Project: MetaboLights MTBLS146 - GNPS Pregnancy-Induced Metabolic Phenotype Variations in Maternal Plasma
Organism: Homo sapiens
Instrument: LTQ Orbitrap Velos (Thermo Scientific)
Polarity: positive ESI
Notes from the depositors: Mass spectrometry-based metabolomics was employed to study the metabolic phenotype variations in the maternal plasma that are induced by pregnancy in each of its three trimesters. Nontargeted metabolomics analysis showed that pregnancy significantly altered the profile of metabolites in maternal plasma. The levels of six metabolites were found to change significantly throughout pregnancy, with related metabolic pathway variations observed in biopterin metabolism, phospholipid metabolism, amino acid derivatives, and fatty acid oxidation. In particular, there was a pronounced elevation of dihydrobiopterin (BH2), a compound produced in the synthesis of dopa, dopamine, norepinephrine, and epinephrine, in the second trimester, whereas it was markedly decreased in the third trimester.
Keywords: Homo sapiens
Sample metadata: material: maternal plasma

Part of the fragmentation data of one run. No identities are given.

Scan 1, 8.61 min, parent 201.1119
# Very strong (above 60% of base peak)
129.073 183.089
# Strong (25-60%)
111.091
# Medium (5-25%)
146.999 155.061 171.007
# Weak (below 5%)
169.045 173.085

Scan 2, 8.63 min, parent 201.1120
# Very strong (above 60% of base peak)
129.080 183.096
# Strong (25-60%)
111.117
# Medium (5-25%)
147.070 155.046 169.072 171.006
# Weak (below 5%)
101.102

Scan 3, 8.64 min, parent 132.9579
# Very strong (above 60% of base peak)
89.004
# Strong (25-60%)
101.017
# Medium (5-25%)
88.043 105.052 115.091
# Weak (below 5%)
90.021 91.059 97.091

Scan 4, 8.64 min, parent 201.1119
# Very strong (above 60% of base peak)
129.092 183.119
# Strong (25-60%)
111.125
# Medium (5-25%)
147.105 155.071 171.122
# Weak (below 5%)
101.111 169.043 173.126

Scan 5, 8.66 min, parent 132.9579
# Very strong (above 60% of base peak)
88.951
# Strong (25-60%)
101.001
# Medium (5-25%)
86.066 87.050 88.003 105.057 115.100
# Weak (below 5%)
90.126 91.121 97.082

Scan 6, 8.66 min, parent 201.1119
# Very strong (above 60% of base peak)
129.103 183.110
# Strong (25-60%)
111.125
# Medium (5-25%)
147.104 155.051 169.065 171.020
# Weak (below 5%)
101.118

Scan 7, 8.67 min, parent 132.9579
# Very strong (above 60% of base peak)
88.957
# Strong (25-60%)
101.025
# Medium (5-25%)
86.088 87.089 88.064 105.141
# Weak (below 5%)
97.123 115.004

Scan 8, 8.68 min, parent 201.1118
# Very strong (above 60% of base peak)
129.092 183.113
# Strong (25-60%)
111.076
# Medium (5-25%)
147.064 155.027 169.157 171.031
# Weak (below 5%)
173.128

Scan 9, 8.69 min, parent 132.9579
# Very strong (above 60% of base peak)
88.996
# Strong (25-60%)
101.026
# Medium (5-25%)
87.077 88.097 105.073 115.109
# Weak (below 5%)
91.129

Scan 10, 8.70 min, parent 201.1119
# Very strong (above 60% of base peak)
129.082 183.086
# Strong (25-60%)
111.097
# Medium (5-25%)
147.045 155.040 169.063 171.101
# Weak (below 5%)
101.087 157.034 173.163

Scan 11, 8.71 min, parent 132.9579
# Very strong (above 60% of base peak)
88.998
# Strong (25-60%)
101.018
# Medium (5-25%)
88.044 105.063
# Weak (below 5%)
90.110 115.112

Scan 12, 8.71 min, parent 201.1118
# Very strong (above 60% of base peak)
129.062 183.077
# Strong (25-60%)
111.089
# Medium (5-25%)
147.032 155.060 169.012 171.042
# Weak (below 5%)
101.136 173.031

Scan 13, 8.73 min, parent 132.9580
# Very strong (above 60% of base peak)
88.984
# Strong (25-60%)
101.053
# Medium (5-25%)
87.057 88.042 105.071 115.088

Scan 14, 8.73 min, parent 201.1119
# Very strong (above 60% of base peak)
129.050 183.084
# Strong (25-60%)
111.108
# Medium (5-25%)
147.059 155.001 169.031 170.953
# Weak (below 5%)
101.129 173.086

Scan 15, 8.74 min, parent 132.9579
# Very strong (above 60% of base peak)
89.022
# Strong (25-60%)
101.060
# Medium (5-25%)
87.122 88.031 97.094
# Weak (below 5%)
90.073

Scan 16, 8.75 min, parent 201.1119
# Very strong (above 60% of base peak)
129.099 183.147
# Strong (25-60%)
111.106
# Medium (5-25%)
147.119 155.081 169.132
# Weak (below 5%)
171.037 173.155 184.098

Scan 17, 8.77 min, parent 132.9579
# Very strong (above 60% of base peak)
88.977
# Strong (25-60%)
101.067
# Medium (5-25%)
87.105 88.024 97.068 115.158

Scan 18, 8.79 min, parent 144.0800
# Very strong (above 60% of base peak)
98.082 112.057 126.034
# Strong (25-60%)
84.065 99.103 117.081 126.998
# Medium (5-25%)
85.058 100.033 101.046 102.064 111.056
# Weak (below 5%)
109.075 113.145

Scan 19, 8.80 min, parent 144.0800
# Very strong (above 60% of base peak)
127.068
# Strong (25-60%)
98.081 112.039
# Medium (5-25%)
84.059 99.083 101.040 102.048 109.089 115.099 117.067 126.117
# Weak (below 5%)
85.109

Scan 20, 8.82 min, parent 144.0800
# Very strong (above 60% of base peak)
127.077
# Strong (25-60%)
99.036 112.070 117.128
# Medium (5-25%)
98.130 101.107 115.047 126.155
# Weak (below 5%)
102.101 109.146 112.999 131.007

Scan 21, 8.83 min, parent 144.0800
# Very strong (above 60% of base peak)
112.130 127.087
# Strong (25-60%)
84.113 99.049 117.156
# Medium (5-25%)
85.012 100.024 101.082 111.133 116.112 126.145
# Weak (below 5%)
114.994 127.919

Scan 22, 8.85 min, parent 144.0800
# Very strong (above 60% of base peak)
127.109
# Strong (25-60%)
99.047
# Medium (5-25%)
84.116 84.992 101.044 111.097 112.078 116.108 126.166

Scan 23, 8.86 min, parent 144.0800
# Very strong (above 60% of base peak)
117.153
# Strong (25-60%)
118.145
# Medium (5-25%)
99.995 101.037 109.095 115.051 128.153 132.963
# Weak (below 5%)
73.918 112.997

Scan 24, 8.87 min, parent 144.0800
# Very strong (above 60% of base peak)
127.110
# Strong (25-60%)
112.093
# Medium (5-25%)
101.029 102.109 111.151 126.140
# Weak (below 5%)
129.150

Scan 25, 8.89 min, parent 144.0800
# Very strong (above 60% of base peak)
127.143
# Strong (25-60%)
117.127
# Medium (5-25%)
98.100 99.128 101.040 112.151
# Weak (below 5%)
102.110

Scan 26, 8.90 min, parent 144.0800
# Very strong (above 60% of base peak)
127.108
# Medium (5-25%)
116.129
# Weak (below 5%)
101.046

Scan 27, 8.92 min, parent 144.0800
# Very strong (above 60% of base peak)
127.036
# Strong (25-60%)
99.101 112.111
# Medium (5-25%)
84.116 101.073 116.157 116.996 126.162
# Weak (below 5%)
74.077 118.041

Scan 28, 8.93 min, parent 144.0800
# Very strong (above 60% of base peak)
127.071
# Strong (25-60%)
99.080 112.068
# Medium (5-25%)
100.919 116.061 126.074
# Weak (below 5%)
85.110 88.098 128.066

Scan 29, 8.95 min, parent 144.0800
# Very strong (above 60% of base peak)
127.045
# Medium (5-25%)
99.113 112.065 117.122 126.165
# Weak (below 5%)
101.061 114.982 116.083

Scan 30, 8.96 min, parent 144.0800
# Very strong (above 60% of base peak)
127.130
# Strong (25-60%)
98.128 99.076 112.099
# Medium (5-25%)
84.069 101.112 126.156
# Weak (below 5%)
85.049 111.090

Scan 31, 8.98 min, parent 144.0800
# Very strong (above 60% of base peak)
127.060
# Strong (25-60%)
99.101
# Medium (5-25%)
84.087 98.107 100.078 101.017 102.115 116.118 117.153 126.122
# Weak (below 5%)
113.140

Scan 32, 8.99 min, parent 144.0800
# Very strong (above 60% of base peak)
127.025
# Strong (25-60%)
99.088 112.109
# Medium (5-25%)
84.105 100.989 116.102 117.034 126.105
# Weak (below 5%)
85.050 113.027 128.039

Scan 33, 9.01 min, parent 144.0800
# Very strong (above 60% of base peak)
127.095
# Strong (25-60%)
99.137 112.116
# Medium (5-25%)
98.118 101.064 126.021
# Weak (below 5%)
100.123 102.093 115.116

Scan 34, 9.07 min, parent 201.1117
# Very strong (above 60% of base peak)
129.050 183.068
# Strong (25-60%)
111.077
# Medium (5-25%)
147.036 155.036 169.011
# Weak (below 5%)
157.095 173.029 186.119

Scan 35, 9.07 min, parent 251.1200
# Very strong (above 60% of base peak)
223.019
# Medium (5-25%)
190.961 205.029 219.003 233.121
# Weak (below 5%)
207.115 209.101

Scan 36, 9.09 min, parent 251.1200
# Very strong (above 60% of base peak)
222.999
# Medium (5-25%)
204.966 207.069 218.961 233.102
# Weak (below 5%)
191.098

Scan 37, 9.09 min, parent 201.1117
# Very strong (above 60% of base peak)
129.091 183.150
# Medium (5-25%)
111.099 147.158 155.059 169.079
# Weak (below 5%)
186.213

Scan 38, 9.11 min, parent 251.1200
# Very strong (above 60% of base peak)
223.044
# Medium (5-25%)
191.092 205.069 219.047 233.169
# Weak (below 5%)
207.069 209.017

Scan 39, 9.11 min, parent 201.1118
# Very strong (above 60% of base peak)
129.066 183.085
# Medium (5-25%)
111.080 147.080 155.054 169.047
# Weak (below 5%)
157.047 171.074 173.106

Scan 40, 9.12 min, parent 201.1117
# Very strong (above 60% of base peak)
129.071 183.112
# Strong (25-60%)
111.081
# Medium (5-25%)
147.093 169.028
# Weak (below 5%)
155.021 157.145 171.038 173.062 186.097
